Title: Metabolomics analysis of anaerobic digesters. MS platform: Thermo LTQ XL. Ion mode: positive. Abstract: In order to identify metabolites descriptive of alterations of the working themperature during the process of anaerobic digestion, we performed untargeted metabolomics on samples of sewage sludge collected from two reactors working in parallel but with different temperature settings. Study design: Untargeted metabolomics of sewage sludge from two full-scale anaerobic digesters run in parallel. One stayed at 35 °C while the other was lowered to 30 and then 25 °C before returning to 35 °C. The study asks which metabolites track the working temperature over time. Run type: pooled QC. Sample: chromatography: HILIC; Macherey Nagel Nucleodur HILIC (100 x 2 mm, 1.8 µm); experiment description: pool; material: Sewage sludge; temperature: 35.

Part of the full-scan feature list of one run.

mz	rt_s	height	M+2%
268.097	773	3.1e4	-
391.284	773	9.9e3	-
268.103	774	2.5e4	-
146.093	775	1.6e4	-
114.091	775	1.3e4	-
158.985	775	1.2e4	-
384.025	775	1.0e4	-
178.125	776	4.7e4	-
288.203	776	1.5e4	-
286.128	776	1.3e4	-
261.131	776	8.9e3	-
326.067	777	6.3e4	-
170.128	777	3.3e4	-
77.071	777	1.7e4	-
240.015	777	1.2e4	-
402.047	777	1.1e4	-
376.932	777	7.8e3	-
166.114	778	1.4e4	-
158.912	778	1.2e4	-
194.617	778	1.0e4	-
297.991	778	8.6e3	-
136.940	780	3.9e5	-
80.948	780	2.1e4	-
82.026	780	1.6e4	-
286.130	781	1.1e4	-
153.090	782	1.2e4	-
590.426	782	1.1e4	-
122.965	782	1.1e4	-
204.016	782	1.0e4	-
165.109	783	9.5e4	-
324.061	783	1.6e4	-
300.945	783	1.3e4	-
64.017	783	1.0e4	-
104.107	784	5.7e4	-
101.071	784	4.4e4	-
77.071	784	2.0e4	-
98.975	784	1.2e4	-
234.917	784	1.2e4	-
123.091	785	3.0e5	-
164.104	785	2.9e4	-
217.104	785	1.6e4	-
508.331	785	1.0e4	-
195.122	785	8.3e3	-
286.120	786	3.6e4	-
241.049	786	1.3e4	-
325.073	787	7.3e4	-
118.086	787	4.2e4	-
286.107	787	4.0e4	-
64.016	787	3.2e4	-
288.117	787	2.5e4	-
222.152	787	1.9e4	-
261.131	787	9.3e3	-
364.091	788	2.8e4	-
286.123	788	2.3e4	-
214.084	788	1.1e4	-
455.347	788	1.0e4	-
168.122	789	9.8e3	-
194.618	789	8.3e3	-
308.101	790	1.5e4	-
60.045	790	1.1e4	-
60.056	791	8.9e3	-
121.969	791	8.3e3	-
234.917	792	9.2e3	-
241.049	792	1.0e4	-
345.170	793	2.1e4	-
316.984	793	1.8e4	-
243.287	793	1.2e4	-
123.091	794	3.4e5	-
112.895	794	3.1e4	-
179.035	794	1.4e4	-
114.892	794	1.3e4	-
98.918	794	1.2e4	-
346.163	795	1.1e4	-
164.080	795	1.1e4	-
206.046	795	1.0e4	-
164.140	795	9.9e3	-
305.157	795	9.1e3	-
98.975	795	8.7e3	-
286.098	796	9.7e3	-
268.097	797	3.5e4	-
80.947	797	1.4e4	-
370.295	797	1.2e4	-
158.912	797	1.1e4	-
146.095	797	8.2e3	-
193.143	798	9.2e3	-
118.086	799	2.6e4	-
311.095	799	1.8e4	-
155.154	799	9.5e3	-
158.996	800	6.6e4	-
164.107	800	4.9e4	-
414.321	800	1.2e4	-
136.940	800	3.3e5	-
463.302	800	3.3e4	-
289.113	800	1.3e4	-
375.251	800	1.0e4	-
306.263	800	8.1e3	-
77.071	801	1.9e4	-
82.026	801	1.5e4	-
131.162	801	1.1e4	-
151.096	803	1.2e4	-
237.979	803	1.2e4	-
165.116	803	9.0e3	-
167.110	803	8.0e3	-
288.117	804	1.5e4	-
74.096	805	1.2e5	-
246.206	805	1.7e4	-
590.427	806	1.0e4	-
136.940	807	3.8e5	-
140.001	807	1.1e5	-
165.109	808	1.7e5	-
81.988	808	6.6e4	-
524.305	808	1.1e4	-
112.895	808	2.9e4	-
98.919	808	1.3e4	-
80.948	808	1.0e4	-
104.107	809	3.1e4	-
286.106	810	2.1e4	-
261.130	810	8.5e3	-
88.075	811	9.1e4	-
182.032	812	9.3e3	-
306.263	812	8.7e3	-
207.159	813	9.8e3	-
136.940	814	4.1e5	-
140.001	814	1.3e5	-
123.091	815	4.1e5	-
164.106	815	5.8e4	-
286.127	815	8.8e3	-
326.068	816	5.5e4	-
309.098	816	2.5e4	-
77.071	816	2.0e4	-
288.117	816	1.4e4	-
178.125	816	5.1e4	-
96.921	816	3.2e4	-
274.273	816	8.2e3	-
158.985	817	1.0e4	-
420.280	817	9.4e3	-
158.012	818	1.2e5	-
65.019	818	2.4e4	-
243.287	818	1.2e4	-
146.099	818	8.6e3	-
158.996	819	3.7e5	-
278.955	819	9.5e4	-
131.117	819	8.0e4	-
98.975	819	3.3e4	-
384.082	819	3.3e4	-
420.970	819	1.4e4	-
320.094	819	1.1e4	-
98.000	819	9.8e3	-
165.109	821	2.1e5	-
164.106	821	7.3e4	-
200.026	821	5.0e4	-
164.104	821	2.7e4	-
200.014	821	2.3e4	-
320.978	821	1.1e4	-
200.105	821	9.8e3	-
180.978	822	3.4e5	-
199.039	822	2.8e5	-
200.018	822	4.7e4	-
197.955	822	1.5e4	-
102.033	822	1.2e4	-
524.306	822	8.5e3	-
158.012	823	2.3e5	-
338.967	823	1.1e5	-
200.016	823	2.4e4	-
420.280	823	9.6e3	-
200.009	823	8.5e3	-
284.085	824	1.4e4	-
104.107	824	2.9e4	-
159.999	824	1.4e4	-
179.035	824	9.1e3	-
274.274	825	1.3e4	-
288.117	825	1.3e4	-
114.091	826	1.7e4	-
309.098	826	1.7e4	-
286.106	826	1.6e4	-
200.042	826	1.5e4	-
82.026	826	1.5e4	-
81.520	826	1.5e4	-
200.012	826	1.3e4	-
185.021	826	1.1e4	-
139.990	826	9.6e3	-
222.005	827	8.0e4	-
96.921	827	1.8e4	-
406.202	827	1.6e4	-
158.982	827	1.4e4	-
301.984	827	1.0e4	-
282.013	827	1.0e4	-
199.941	827	8.8e3	-
98.975	828	4.0e4	-
101.071	828	2.8e4	-
218.944	828	1.3e4	-
180.987	828	1.2e4	-
222.026	828	1.1e4	-
262.042	828	1.0e4	-
242.003	828	9.1e3	-
105.042	829	3.0e4	-
268.097	829	2.5e4	-
158.986	829	2.2e4	-
158.985	829	2.2e4	-
146.093	829	2.1e4	-
242.087	829	1.9e4	-
200.032	829	1.8e4	-
572.942	829	1.5e4	-
261.047	829	1.4e4	-
146.099	829	1.1e4	-
199.001	829	9.6e3	-
194.617	829	9.3e3	-
256.955	829	8.4e3	-
287.117	830	1.1e5	-
104.107	830	2.5e4	-
436.944	830	1.7e4	-
197.960	830	1.5e4	-
356.472	830	1.2e4	-
324.060	830	1.0e4	-
120.966	831	2.1e5	-
143.994	831	1.1e4	-
240.999	832	1.2e5	-
325.071	832	2.3e4	-
223.010	832	9.8e3	-
157.998	832	8.9e3	-
182.031	832	2.9e4	-
286.120	832	1.2e4	-
199.982	832	9.3e3	-
98.919	833	9.4e3	-
309.099	834	1.4e4	-
180.978	835	2.7e5	-
326.068	835	2.0e4	-
260.197	835	1.5e4	-
167.110	835	1.2e4	-
256.946	835	1.2e4	-
200.019	836	4.4e4	-
124.095	836	1.9e4	-
96.921	836	1.7e4	-
139.987	836	1.4e4	-
339.971	836	1.4e4	-
201.020	836	1.3e4	-
269.101	836	1.2e4	-
370.295	836	1.0e4	-
158.001	836	8.7e3	-
183.061	837	1.3e4	-
398.988	837	8.7e3	-
98.975	838	4.3e4	-
164.140	838	1.3e4	-
166.114	838	1.0e4	-
191.022	838	1.0e4	-
325.073	839	2.6e4	-
277.478	839	1.5e4	-
117.113	839	1.5e4	-
411.321	839	8.3e3	-
146.094	840	2.5e4	-
168.123	840	9.5e3	-
162.989	840	7.9e3	-
123.091	840	4.3e5	-
117.113	840	1.5e4	-
98.974	840	1.5e4	-
199.180	840	1.0e4	-
185.021	840	9.1e3	-
590.424	840	9.0e3	-
164.103	841	3.1e4	-
199.001	841	1.6e4	-
159.015	841	8.4e3	-
77.071	842	2.0e4	-
222.152	842	8.9e3	-
320.094	842	8.1e3	-
120.966	843	1.7e5	-
326.068	843	1.7e4	-
301.984	843	1.1e4	-
64.016	844	1.3e4	-
200.027	845	4.3e4	-
200.042	845	2.0e4	-
79.988	845	1.7e4	-
268.103	845	1.5e4	-
158.000	845	9.6e3	-
200.009	845	9.5e3	-
150.094	847	1.3e4	-
164.095	847	1.2e4	-
153.090	848	1.1e4	-
146.099	848	1.0e4	-
155.154	848	8.6e3	-
143.994	849	1.0e4	-
164.107	850	6.4e4	-
166.113	850	1.4e4	-
122.964	850	1.2e4	-
277.477	850	1.2e4	-
158.012	851	2.9e5	-
101.071	852	5.8e4	-
611.355	852	2.0e4	-
256.948	852	1.6e4	-
164.098	852	1.4e4	-
240.015	853	2.2e4	-
59.061	853	2.1e4	-
568.332	854	1.1e4	-
153.090	854	9.8e3	-
508.333	854	9.2e3	-
120.966	855	1.4e5	-
166.113	855	1.5e4	-
74.096	855	9.8e4	-
287.116	855	9.0e4	-
112.896	855	2.1e4	-
232.929	856	9.9e3	-
197.960	856	9.3e3	-
200.018	857	3.7e4	-
112.895	857	2.0e4	-
256.946	857	1.8e4	-
286.120	857	1.1e4	-
200.013	857	1.1e4	-
217.105	857	9.8e3	-
219.037	858	2.3e4	-
256.950	858	2.0e4	-
98.965	858	9.9e3	-
455.348	858	8.2e3	-
158.986	859	1.7e4	-
221.022	859	9.0e3	-
464.307	859	8.4e3	-
60.063	860	3.0e4	-
164.120	860	1.5e4	-
80.993	860	1.3e4	-
105.042	861	2.8e4	-
306.264	861	1.1e4	-
164.106	862	6.8e4	-
98.975	862	4.3e4	-
326.066	862	2.6e4	-
612.358	862	9.7e3	-
546.398	863	2.8e4	-
200.042	863	1.5e4	-
185.048	863	1.5e4	-
185.021	863	1.4e4	-
64.016	863	1.4e4	-
157.997	863	1.3e4	-
66.149	863	1.3e4	-
146.095	863	1.2e4	-
287.117	863	7.7e4	-
183.047	863	2.6e4	-
213.934	864	1.5e4	-
225.072	864	1.4e4	-
262.042	864	9.6e3	-
165.050	865	8.9e4	-
185.046	865	3.0e4	-
186.043	865	3.0e4	-
199.001	865	1.1e4	-
259.060	865	1.1e4	-
162.989	865	9.4e3	-
90.525	866	1.6e4	-
82.026	866	1.3e4	-
355.945	866	8.8e3	-
183.061	867	1.2e5	17
200.042	867	1.8e4	-
167.048	867	1.5e4	-
524.306	867	1.2e4	-
268.101	867	9.1e3	-
282.013	868	5.6e4	-
202.056	868	5.1e4	-
301.008	868	4.2e4	-
201.072	868	3.9e4	-
158.984	868	2.5e4	-
458.347	868	2.0e4	-
322.990	868	1.9e4	-
153.090	868	1.6e4	-
398.976	868	1.5e4	-
96.921	868	1.4e4	-
200.009	868	1.1e4	-
218.943	868	1.0e4	-
309.099	868	8.8e3	-
184.045	869	2.6e5	-
81.520	869	2.0e4	-
300.024	869	1.7e4	-
165.001	869	1.2e4	-
370.295	869	1.2e4	-
200.036	869	8.9e3	-
164.121	870	1.2e4	-
258.972	870	9.6e3	-
200.031	871	1.6e4	-
166.051	871	1.4e4	-
240.987	871	1.5e4	-
146.980	871	1.1e4	-
391.284	872	1.3e4	-
158.985	873	3.0e4	-
118.086	873	2.7e4	-
180.966	873	1.0e4	-
60.057	873	9.5e3	-
184.064	873	8.9e3	-
124.087	873	7.8e3	-
200.019	874	4.6e4	-
104.992	874	3.7e4	-
200.032	874	1.7e4	-
124.024	874	1.7e4	-
274.274	874	1.3e4	-
286.121	874	1.0e4	-
268.103	874	9.3e3	-
200.018	875	4.2e4	-
124.024	875	1.6e4	-
153.090	875	1.3e4	-
142.034	876	1.8e4	-
104.107	876	1.4e4	-
208.558	876	1.3e4	-
455.348	876	1.2e4	-
158.990	876	9.1e3	-
109.075	876	8.8e3	-
287.117	877	7.9e4	-
98.975	877	3.9e4	-
